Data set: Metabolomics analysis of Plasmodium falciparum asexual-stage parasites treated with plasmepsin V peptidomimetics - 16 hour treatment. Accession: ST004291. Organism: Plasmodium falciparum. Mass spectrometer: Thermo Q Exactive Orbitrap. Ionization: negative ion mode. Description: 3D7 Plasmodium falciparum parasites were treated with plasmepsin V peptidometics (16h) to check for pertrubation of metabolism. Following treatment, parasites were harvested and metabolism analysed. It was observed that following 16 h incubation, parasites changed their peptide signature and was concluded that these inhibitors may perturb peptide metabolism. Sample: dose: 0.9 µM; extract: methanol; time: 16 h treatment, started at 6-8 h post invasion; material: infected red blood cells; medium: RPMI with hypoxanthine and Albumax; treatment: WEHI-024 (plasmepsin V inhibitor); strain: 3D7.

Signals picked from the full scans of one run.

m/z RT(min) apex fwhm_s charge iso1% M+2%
438.388 9.85 5.9e4 7 - - -
280.988 9.87 3.4e5 10 - - -
335.956 9.87 2.8e5 10 - - -
442.980 9.87 2.0e5 8 - - -
587.368 9.87 1.7e5 9 1 24 -
158.010 9.87 1.4e5 12 - - -
386.952 9.87 1.3e5 11 - - -
282.973 9.87 1.3e5 6 - - -
175.024 9.87 1.2e5 11 - - -
294.886 9.87 6.1e4 21 - - -
92.025 9.87 5.5e4 12 - - -
136.028 9.88 2.8e5 13 - - -
377.008 9.88 2.8e5 9 - - -
134.023 9.88 2.5e5 13 - - -
346.960 9.88 2.0e5 13 - - -
430.942 9.88 1.2e5 6 - - -
482.972 9.88 1.1e5 9 - - -
494.903 9.88 1.1e5 11 - - -
461.964 9.88 1.1e5 9 - - -
562.955 9.88 1.0e5 7 - - -
489.302 9.88 9.6e4 11 - - -
122.952 9.88 8.7e4 14 - - -
424.005 9.88 8.1e4 8 - - -
385.406 9.88 7.8e4 6 - - -
240.996 9.90 3.2e5 13 - - -
472.954 9.90 1.9e5 15 2 46 -
135.042 9.90 1.4e5 11 - - -
366.990 9.90 1.3e5 9 - - -
456.991 9.90 1.2e5 5 - - -
386.986 9.90 1.1e5 5 - - -
223.964 9.90 8.9e4 7 - - -
558.888 9.90 8.0e4 12 - - -
421.924 9.91 2.4e5 9 - - -
545.039 9.91 2.1e5 12 - - -
373.130 9.91 1.9e5 12 - - -
441.919 9.91 1.6e5 5 - - -
439.968 9.91 1.5e5 14 - - -
135.040 9.91 1.3e5 9 - - -
404.009 9.91 9.8e4 12 - - -
316.461 9.91 6.9e4 6 - - -
372.975 9.91 5.5e4 6 - - -
452.924 9.93 1.6e5 6 - - -
523.058 9.93 1.5e5 12 - - -
332.424 9.93 1.1e5 5 - - -
420.474 9.93 9.7e4 7 - - -
509.973 9.93 9.4e4 12 - - -
651.005 9.93 8.5e4 13 - - -
498.982 9.93 7.5e4 6 - - -
607.041 9.93 6.9e4 14 - - -
479.068 9.94 2.3e5 11 - - -
525.936 9.94 1.7e5 18 - - -
135.051 9.94 1.4e5 12 - - -
629.023 9.94 1.3e5 12 - - -
188.972 9.94 6.6e4 10 - - -
492.950 9.96 2.0e5 17 - - -
101.989 9.96 1.2e5 10 - - -
254.067 9.96 1.1e5 15 - - -
419.972 9.98 2.3e5 15 - - -
115.076 9.98 7.8e4 15 - - -
167.058 9.98 7.5e4 13 - - -
704.883 9.98 6.8e4 7 - - -
168.050 9.99 9.4e4 21 - - -
632.174 10.01 3.0e5 77 - - -
616.985 10.05 1.7e5 14 - - -
477.926 10.05 9.0e4 11 - - -
93.973 10.05 6.6e4 11 - - -
618.959 10.07 1.4e5 14 - - -
488.917 10.08 3.3e5 18 2 36 -
455.931 10.08 3.0e5 19 - - -
435.935 10.08 2.0e5 18 - - -
652.790 10.08 1.5e5 17 - - -
788.897 10.08 1.4e5 15 - - -
908.710 10.08 1.1e5 6 - - -
247.093 10.10 2.3e5 12 - - -
565.976 10.10 1.6e5 20 - - -
259.045 10.10 9.2e4 7 - - -
345.053 10.11 1.3e5 12 - - -
700.849 10.11 1.2e5 7 - - -
156.943 10.11 9.1e4 5 - - -
409.028 10.13 8.4e4 11 - - -
121.029 10.13 6.8e4 13 - - -
100.997 10.13 6.6e4 8 - - -
512.994 10.14 1.2e5 10 - - -
741.502 10.14 1.2e5 17 - - -
744.932 10.14 9.1e4 16 - - -
894.860 10.16 8.5e4 18 - - -
511.026 10.16 5.8e4 10 - - -
450.024 10.18 1.2e5 14 - - -
91.040 10.18 1.1e5 7 - - -
255.982 10.19 2.2e5 12 - - -
682.933 10.19 2.2e5 21 - - -
766.916 10.19 1.8e5 11 - - -
204.088 10.19 9.6e4 18 - - -
566.478 10.19 8.6e4 11 - - -
190.010 10.21 3.1e5 15 - - -
718.762 10.21 1.4e5 5 - - -
510.992 10.22 3.3e5 37 - - -
515.330 10.22 1.8e5 41 - - -
489.303 10.22 1.4e5 11 - - -
295.974 10.22 1.0e5 14 - - -
361.947 10.22 9.2e4 8 - - -
696.017 10.24 1.3e5 13 - - -
388.116 10.24 1.3e5 9 - - -
93.973 10.24 1.2e5 6 - - -
103.999 10.24 8.8e4 6 - - -
214.069 10.24 8.5e4 9 - - -
638.968 10.25 1.7e5 22 - - -
212.018 10.25 1.3e5 8 - - -
534.006 10.25 9.6e4 8 - - -
523.985 10.25 9.6e4 16 - - -
487.306 10.27 3.1e5 28 1 31 -
164.035 10.27 2.6e5 70 - - -
308.073 10.28 5.8e4 6 - - -
170.080 10.30 1.9e5 11 - - -
438.237 10.30 1.0e5 11 - - -
239.140 10.30 9.8e4 7 - - -
348.092 10.31 2.3e5 12 - - -
158.119 10.31 1.1e5 7 - - -
96.970 10.31 5.9e4 14 - - -
647.102 10.33 2.9e5 13 - - -
793.084 10.33 2.0e5 8 - - -
921.031 10.33 1.5e5 7 - - -
753.065 10.33 1.3e5 7 - - -
160.098 10.33 1.3e5 6 - - -
294.179 10.33 5.7e4 10 - - -
731.084 10.34 2.5e5 15 - - -
202.109 10.34 1.7e5 6 - - -
969.185 10.34 1.4e5 8 - - -
815.066 10.36 2.5e5 10 - - -
125.900 10.36 1.6e5 9 - - -
101.736 10.36 1.1e5 10 - - -
259.102 10.38 2.6e5 7 - - -
345.052 10.39 2.1e5 6 - - -
864.223 10.39 1.8e5 11 - - -
709.102 10.41 3.1e5 18 - - -
237.189 10.41 1.4e5 8 - - -
304.066 10.42 3.3e5 16 - - -
626.122 10.45 2.5e5 20 - - -
262.072 10.45 1.3e5 10 - - -
665.138 10.45 1.2e5 5 - - -
780.239 10.47 3.3e5 11 - - -
1123.297 10.47 2.6e5 3 - - -
692.433 10.48 2.9e5 20 - - -
184.098 10.50 3.5e5 17 - - -
321.074 10.51 3.0e5 5 - - -
885.201 10.51 2.8e5 9 - - -
605.135 10.51 2.6e5 12 - - -
973.372 10.51 2.6e5 9 - - -
106.981 10.51 1.5e5 18 - - -
951.390 10.53 2.2e5 9 - - -
841.238 10.54 3.2e5 12 - - -
448.180 10.54 2.9e5 15 - - -
759.253 10.56 3.5e5 11 - - -
123.902 10.56 2.6e5 11 - - -
259.102 10.57 3.1e5 5 - - -
475.227 10.57 1.4e5 12 - - -
177.092 10.59 2.9e5 200 - - -
1018.340 10.59 2.1e5 5 - - -
687.121 10.62 2.0e5 18 - - -
918.602 10.62 1.9e5 5 - - -
235.076 10.63 2.1e5 15 - - -
969.183 10.63 1.9e5 5 - - -
151.015 10.63 1.8e5 198 - - -
267.075 10.63 8.7e4 4 - - -
533.002 10.65 2.8e5 10 - - -
793.085 10.65 1.5e5 4 - - -
921.031 10.65 1.2e5 5 - - -
406.034 10.66 1.6e5 12 - - -
762.084 10.66 1.0e5 4 - - -
815.067 10.68 1.7e5 6 - - -
144.030 10.68 1.3e5 14 - - -
116.935 10.68 9.0e4 14 - - -
145.979 10.68 8.7e4 4 - - -
632.045 10.68 8.6e4 5 - - -
284.268 10.68 8.0e4 3 - - -
460.135 10.68 7.5e4 8 - - -
682.933 10.70 1.5e5 9 - - -
638.968 10.70 1.4e5 7 - - -
837.050 10.70 9.3e4 5 - - -
167.961 10.70 7.2e4 5 - - -
744.934 10.70 7.2e4 3 - - -
554.985 10.71 3.3e5 10 1 22 -
660.950 10.71 3.0e5 7 - - -
510.993 10.71 2.1e5 10 - - -
487.306 10.71 2.1e5 13 - - -
354.171 10.71 2.0e5 16 - - -
145.984 10.71 1.5e5 19 - - -
565.975 10.71 1.3e5 4 - - -
114.936 10.71 9.8e4 90 - - -
766.917 10.71 9.6e4 6 - - -
482.117 10.71 5.7e4 6 - - -
466.936 10.71 5.5e4 5 - - -
455.932 10.73 2.4e5 8 - - -
488.917 10.73 1.6e5 10 - - -
435.936 10.73 1.4e5 7 - - -
788.897 10.73 1.4e5 4 - - -
185.971 10.73 7.3e4 7 - - -
284.037 10.74 1.3e5 10 - - -
633.177 10.74 1.1e5 56 - - -
473.311 10.74 1.1e5 60 - - -
489.303 10.74 8.5e4 7 - - -
190.944 10.74 8.2e4 27 - - -
126.020 10.74 6.9e4 7 - - -
116.072 10.76 2.9e5 13 - - -
136.040 10.76 1.4e5 13 - - -
189.943 10.76 1.4e5 27 - - -
411.983 10.76 1.1e5 11 - - -
346.011 10.76 1.1e5 9 - - -
207.954 10.76 7.8e4 32 - - -
123.971 10.76 6.1e4 22 - - -
272.922 10.77 3.2e5 102 - - -
101.989 10.77 7.2e4 29 - - -
761.482 10.77 6.4e4 28 - - -
517.947 10.79 8.0e4 10 - - -
306.018 10.79 7.2e4 9 - - -
262.028 10.79 7.0e4 10 - - -
495.965 10.79 6.4e4 12 - - -
473.983 10.79 6.0e4 10 - - -
601.930 10.79 5.9e4 8 - - -
170.080 10.80 3.3e5 13 - - -
240.047 10.80 1.2e5 12 - - -
390.000 10.80 8.3e4 11 - - -
246.942 10.80 6.6e4 79 - - -
100.973 10.80 5.3e4 5 - - -
835.841 10.80 5.3e4 7 - - -
214.070 10.82 2.5e5 15 1 7 -
652.788 10.82 1.9e5 38 - - -
487.973 10.82 9.1e4 11 - - -
659.910 10.82 8.3e4 13 - - -
593.938 10.82 7.9e4 13 - - -
623.913 10.82 7.3e4 10 - - -
447.981 10.82 6.5e4 13 - - -
247.166 10.82 6.4e4 7 - - -
765.875 10.82 6.3e4 7 - - -
215.065 10.84 2.5e5 12 - - -
283.164 10.84 1.3e5 9 - - -
228.956 10.84 1.0e5 35 - - -
250.940 10.84 8.1e4 33 - - -
130.098 10.84 7.8e4 9 - - -
391.438 10.84 7.0e4 12 - - -
288.157 10.85 3.3e5 27 1 16 -
96.988 10.85 1.4e5 33 - - -
119.035 10.85 1.2e5 19 - - -
553.945 10.85 1.1e5 13 - - -
444.421 10.87 6.8e4 12 - - -
485.850 10.88 5.8e4 21 - - -
143.916 10.90 9.1e4 8 - - -
382.173 10.92 1.9e5 16 1 21 -
295.907 10.92 9.1e4 83 - - -
101.981 10.93 2.3e5 19 - - -
590.815 10.93 1.1e5 76 1 27 -
379.882 10.93 9.6e4 15 - - -
207.945 10.93 9.3e4 15 - - -
123.989 10.93 5.5e4 16 - - -
1116.640 10.93 5.3e4 19 - - -
368.384 10.95 9.3e4 59 - - -
1098.656 10.95 8.2e4 21 - - -
313.909 10.95 8.0e4 14 - - -
305.082 10.95 6.5e4 14 - - -
419.874 10.95 6.0e4 15 - - -
273.917 10.95 5.7e4 13 - - -
931.695 10.97 6.1e4 50 - - -
145.971 10.98 1.7e5 18 - - -
908.710 11.00 1.7e5 66 1 15 -
897.708 11.00 7.7e4 14 - - -
116.935 11.00 5.8e4 162 - - -
579.812 11.01 2.0e5 51 1 13 -
1014.675 11.01 1.7e5 60 1 18 -
1036.656 11.01 1.6e5 46 - - -
970.685 11.01 8.0e4 24 - - -
105.936 11.01 6.4e4 31 - - -
877.707 11.01 6.2e4 19 - - -
983.674 11.01 5.7e4 13 - - -
268.924 11.03 2.9e5 92 - - -
378.886 11.03 2.6e5 87 - - -
685.779 11.03 1.5e5 45 1 27 -
802.745 11.03 1.2e5 19 - - -
654.789 11.03 1.0e5 17 - - -
401.370 11.03 1.0e5 58 - - -
771.745 11.03 9.9e4 17 - - -
453.850 11.03 9.4e4 51 - - -
696.780 11.03 6.6e4 49 - - -
601.806 11.03 5.6e4 17 - - -
665.779 11.05 2.0e5 22 - - -
348.388 11.05 1.2e5 56 2 68 -
632.795 11.05 1.1e5 19 - - -
738.760 11.05 1.1e5 21 1 22 -
526.832 11.05 8.4e4 53 - - -
187.098 11.05 6.6e4 26 - - -
568.834 11.06 9.0e4 64 - - -
791.742 11.06 8.8e4 17 - - -
844.728 11.06 7.8e4 16 - - -
233.021 11.08 9.7e4 15 - - -
233.078 11.08 7.1e4 14 - - -
179.056 11.09 7.9e4 15 - - -
171.066 11.11 1.2e5 19 - - -
515.851 11.11 5.4e4 14 - - -
804.280 11.13 5.9e4 11 - - -
186.114 11.14 7.4e4 14 - - -
507.835 11.14 6.5e4 70 - - -
758.755 11.17 9.2e4 39 - - -
677.867 11.17 6.5e4 11 - - -
437.168 11.17 5.3e4 13 - - -
441.864 11.17 5.2e4 69 - - -
319.077 11.19 1.5e5 10 1 14 -
248.114 11.19 8.2e4 16 - - -
611.894 11.19 6.0e4 14 - - -
665.331 11.21 5.9e4 11 - - -
465.937 11.22 1.1e5 14 - - -
505.929 11.22 1.1e5 15 - - -
571.902 11.22 1.0e5 15 - - -
124.991 11.24 1.2e5 14 - - -
363.120 11.24 8.0e4 16 - - -
751.298 11.24 5.3e4 8 - - -
331.029 11.25 1.1e5 18 - - -
265.057 11.27 1.3e5 16 - - -
526.838 11.27 7.3e4 9 - - -
105.936 11.27 6.0e4 137 - - -
648.923 11.27 5.5e4 16 - - -
418.931 11.29 1.4e5 17 - - -
385.945 11.29 1.2e5 16 - - -
436.993 11.29 1.1e5 16 1 19 -
542.957 11.29 8.1e4 19 1 25 -
167.035 11.29 7.9e4 15 - - -
371.022 11.29 7.8e4 17 - - -
225.065 11.30 3.5e5 18 1 13 -
365.949 11.30 1.1e5 15 - - -
524.898 11.30 6.2e4 12 2 32 -
157.026 11.32 2.0e5 16 - - -
476.985 11.32 7.3e4 16 - - -
232.083 11.34 1.7e5 17 - - -
438.927 11.34 1.2e5 16 - - -
440.887 11.35 1.2e5 90 - - -
170.997 11.35 9.4e4 80 - - -
221.082 11.35 9.0e4 187 - - -
295.406 11.35 6.1e4 57 - - -
559.815 11.38 1.7e5 56 - - -
471.913 11.38 1.0e5 16 - - -
185.093 11.40 3.0e5 18 1 11 -
431.868 11.42 9.3e4 53 - - -
368.885 11.42 6.1e4 28 - - -
332.147 11.45 8.4e4 15 1 13 -
473.859 11.45 5.4e4 46 - - -
356.904 11.47 1.4e5 90 - - -
314.900 11.47 1.3e5 60 - - -
462.869 11.48 9.6e4 77 - - -
215.104 11.50 3.2e5 20 - - -
450.842 11.50 9.9e4 44 - - -
336.897 11.50 9.9e4 64 - - -
335.900 11.50 7.7e4 83 - - -
417.857 11.53 1.1e5 42 - - -
209.067 11.53 6.5e4 17 - - -
355.873 11.53 6.1e4 25 - - -
401.871 11.55 1.9e5 73 1 37 -
470.838 11.55 5.6e4 23 - - -
389.877 11.58 1.6e5 62 - - -
621.817 11.58 6.0e4 27 - - -
196.109 11.59 1.4e5 15 1 7 -
163.061 11.59 1.1e5 18 - - -
325.185 11.59 7.3e4 183 - - -
169.098 11.61 8.9e4 168 - - -
137.036 11.61 7.3e4 13 - - -
364.874 11.64 1.3e5 39 - - -
168.050 11.64 9.4e4 172 - - -
503.824 11.64 5.7e4 44 - - -
116.929 11.66 2.2e5 100 - - -
311.169 11.66 8.3e4 181 - - -
408.855 11.66 6.0e4 29 - - -
397.860 11.68 1.3e5 45 - - -
224.166 11.68 7.7e4 141 - - -
350.103 11.69 6.8e4 11 - - -
283.078 11.72 6.0e4 39 - - -
258.909 11.74 7.2e4 28 - - -
589.912 11.74 6.3e4 53 - - -
291.895 11.76 1.7e5 45 - - -
167.058 11.77 1.0e5 170 - - -
344.878 11.81 1.4e5 49 - - -
238.913 11.81 7.2e4 40 - - -
119.035 11.82 3.1e5 39 - - -
311.892 11.82 1.2e5 48 - - -
122.976 11.82 6.2e4 98 - - -
175.073 11.84 6.1e4 19 - - -
225.100 11.84 6.0e4 19 - - -
220.083 11.85 3.2e5 37 - - -
128.072 11.87 2.0e5 15 - - -
89.024 11.89 5.6e4 37 - - -
126.905 11.90 8.1e4 24 - - -
100.040 11.92 1.1e5 34 - - -
191.056 11.97 1.1e5 18 - - -
500.817 11.97 8.0e4 54 - - -
211.084 11.97 6.5e4 20 - - -
254.067 12.00 1.1e5 17 1 15 -
201.125 12.03 2.4e5 15 1 10 -
611.957 12.03 6.0e4 57 - - -
473.957 12.05 5.8e4 15 - - -
105.019 12.07 1.2e5 19 - - -
337.162 12.07 8.5e4 15 - - -
483.947 12.07 6.9e4 62 - - -
256.059 12.07 5.5e4 42 - - -
156.064 12.08 1.4e5 15 - - -
